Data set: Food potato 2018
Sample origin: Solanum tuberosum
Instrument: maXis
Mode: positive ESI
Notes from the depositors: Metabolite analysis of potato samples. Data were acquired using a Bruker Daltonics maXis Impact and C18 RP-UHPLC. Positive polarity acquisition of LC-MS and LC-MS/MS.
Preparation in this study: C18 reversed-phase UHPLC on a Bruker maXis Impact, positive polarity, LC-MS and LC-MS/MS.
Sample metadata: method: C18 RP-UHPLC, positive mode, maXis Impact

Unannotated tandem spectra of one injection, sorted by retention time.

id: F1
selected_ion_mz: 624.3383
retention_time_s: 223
mz: [477.9885, 540.0059, 558.0183, 622.0291]
int: [4, 11, 4, 100]

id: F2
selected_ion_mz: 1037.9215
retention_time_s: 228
mz: [159.0894, 221.1032, 249.0974, 250.1003, 292.1413, 320.1343, 435.1628, 436.1653, 1033.6631, 1037.9175]
int: [23, 51, 100, 17, 11, 37, 90, 24, 11, 46]

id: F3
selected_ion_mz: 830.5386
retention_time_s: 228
mz: [120.0800, 130.0643, 159.0913, 175.1077, 221.1017, 249.0976, 250.1008, 320.1346, 435.1623, 436.1635]
int: [43, 29, 73, 24, 70, 90, 20, 35, 100, 22]

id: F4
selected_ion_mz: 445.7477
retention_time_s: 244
mz: [85.0288, 129.0546, 398.3414, 399.3448, 400.3508, 445.7486]
int: [5, 5, 100, 32, 4, 32]

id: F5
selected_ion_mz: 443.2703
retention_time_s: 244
mz: [85.0289, 129.0545, 147.0627, 398.3424, 399.3448, 400.3502]
int: [6, 5, 3, 100, 34, 6]

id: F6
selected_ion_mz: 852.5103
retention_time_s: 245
mz: [852.5110, 852.9017]
int: [100, 1]

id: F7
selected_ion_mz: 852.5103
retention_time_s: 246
mz: [852.5109]
int: [100]

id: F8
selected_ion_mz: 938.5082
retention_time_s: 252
mz: [189.0761, 894.5201, 895.5206, 896.5123, 936.4885, 938.5111]
int: [1, 4, 2, 1, 2, 100]

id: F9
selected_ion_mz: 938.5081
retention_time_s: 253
mz: [132.9838, 380.3328, 894.5202, 895.5259, 896.5208, 935.9903, 938.5087]
int: [1, 1, 5, 4, 2, 1, 100]

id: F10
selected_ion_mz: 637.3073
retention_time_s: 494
mz: [147.1169, 337.0222, 338.0237, 393.0847, 469.1190, 525.1808, 526.1859, 581.2427, 582.2440, 637.3043]
int: [7, 17, 6, 38, 7, 33, 8, 100, 32, 45]

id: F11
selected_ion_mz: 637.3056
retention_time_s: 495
mz: [147.1159, 337.0241, 393.0869, 394.0894, 525.1802, 526.1802, 581.2427, 582.2469, 583.2493, 637.3051]
int: [7, 22, 31, 6, 30, 7, 100, 34, 5, 40]

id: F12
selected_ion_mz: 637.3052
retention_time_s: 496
mz: [147.1159, 337.0237, 393.0869, 394.0900, 469.1166, 525.1799, 526.1833, 581.2426, 582.2461, 637.3058]
int: [8, 29, 40, 6, 6, 35, 9, 100, 34, 36]

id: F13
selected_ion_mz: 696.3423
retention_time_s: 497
mz: [393.0863, 525.1851, 581.2401, 582.2470, 637.3044, 638.3148, 659.2880, 660.2922]
int: [7, 5, 28, 10, 24, 8, 100, 22]

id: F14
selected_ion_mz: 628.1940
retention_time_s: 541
mz: [223.0635, 225.0434, 281.0497, 285.0095, 299.0606, 341.0160, 355.0694, 356.0710, 359.0272, 371.1005]
int: [58, 29, 19, 37, 45, 14, 100, 33, 21, 15]

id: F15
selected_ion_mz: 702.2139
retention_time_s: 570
mz: [223.0628, 281.0509, 285.0115, 299.0618, 355.0713, 356.0719, 357.0674, 359.0299, 371.1013, 429.0892]
int: [31, 18, 30, 43, 100, 28, 20, 31, 25, 15]

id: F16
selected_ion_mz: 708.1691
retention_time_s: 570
mz: [223.0636, 224.0657, 283.0530, 284.8134, 285.0095, 299.0620, 355.0723, 357.0690, 358.0698, 708.1665]
int: [7, 12, 7, 8, 7, 10, 11, 10, 8, 100]

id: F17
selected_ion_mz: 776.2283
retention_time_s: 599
mz: [223.0624, 281.0485, 285.0098, 299.0636, 355.0696, 356.0699, 357.0719, 359.0280, 371.0988, 429.0897]
int: [34, 16, 29, 35, 100, 34, 19, 36, 29, 18]

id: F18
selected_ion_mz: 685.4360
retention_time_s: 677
mz: [685.4358]
int: [100]

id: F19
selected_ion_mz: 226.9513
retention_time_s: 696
mz: [121.9655, 124.0866, 132.1011, 144.9818, 146.9792, 158.9638, 173.9888, 215.9984, 217.1045, 226.9512]
int: [61, 65, 36, 100, 60, 65, 46, 45, 46, 36]

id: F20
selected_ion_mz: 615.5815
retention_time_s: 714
mz: [217.9522, 615.5798]
int: [3, 100]
